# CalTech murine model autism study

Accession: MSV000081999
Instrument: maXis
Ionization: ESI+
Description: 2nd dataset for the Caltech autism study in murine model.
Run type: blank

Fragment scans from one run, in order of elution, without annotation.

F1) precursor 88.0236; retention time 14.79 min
86.005 100
78.000 18
85.008 10
77.004 9

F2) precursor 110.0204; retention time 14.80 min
87.004 100
96.010 91
99.013 39
98.014 15
86.006 10
77.998 9
99.948 7
105.016 7
108.019 6
110.020 5

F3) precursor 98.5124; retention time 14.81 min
96.010 100
87.005 84
95.011 5
86.006 5
97.010 5
90.948 4
77.999 4
88.006 3
90.009 1
88.951 1

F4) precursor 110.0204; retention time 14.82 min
87.005 100
96.009 86
99.013 43
105.015 13
98.014 12
86.006 9
110.021 8
95.012 6
78.000 6
108.018 5

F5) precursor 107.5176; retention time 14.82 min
86.007 100
95.012 86
77.003 39
87.008 37
98.011 37
93.021 34
104.019 22
85.988 20
75.891 20
99.014 20

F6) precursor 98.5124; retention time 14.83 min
96.010 100
87.004 99
95.012 17
86.006 6
90.949 5
97.011 4
77.998 3
82.998 2
96.077 2
88.005 1

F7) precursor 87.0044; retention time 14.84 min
87.003 100
77.997 49
76.958 20

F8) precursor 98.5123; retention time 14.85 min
87.004 100
96.010 98
97.009 12
95.013 9
86.008 8
77.998 8
90.948 7
88.006 4
90.007 3
74.954 1

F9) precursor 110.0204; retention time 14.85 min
87.004 100
96.010 85
99.013 43
98.014 17
110.021 10
105.015 9
95.012 7
86.006 7
97.011 6
108.018 5

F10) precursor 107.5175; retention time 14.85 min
86.007 100
95.011 93
98.015 61
93.020 38
97.952 26
104.011 24
88.006 23
77.003 18
85.990 18
84.015 16

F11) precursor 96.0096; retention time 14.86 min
96.010 100
87.006 76
86.009 31
87.095 26
86.962 10

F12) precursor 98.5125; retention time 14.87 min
96.010 100
87.005 87
95.011 11
86.007 10
90.948 6
78.000 4
97.011 3
88.006 2
77.001 2
96.074 2

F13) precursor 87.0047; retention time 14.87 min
87.006 100
77.998 29

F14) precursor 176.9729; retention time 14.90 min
176.975 100
158.963 52
167.024 37
162.975 24
131.003 20
153.936 15
114.975 14
135.943 14
141.962 13
149.015 13

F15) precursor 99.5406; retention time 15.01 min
87.005 100
96.010 94
97.010 14
90.948 14
86.004 8
77.979 4
74.936 4
81.936 4
94.942 4
79.017 2

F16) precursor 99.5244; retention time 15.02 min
87.005 100
96.009 53
90.947 13
86.006 8
97.012 7
77.998 5
91.991 5
88.003 4
96.127 2
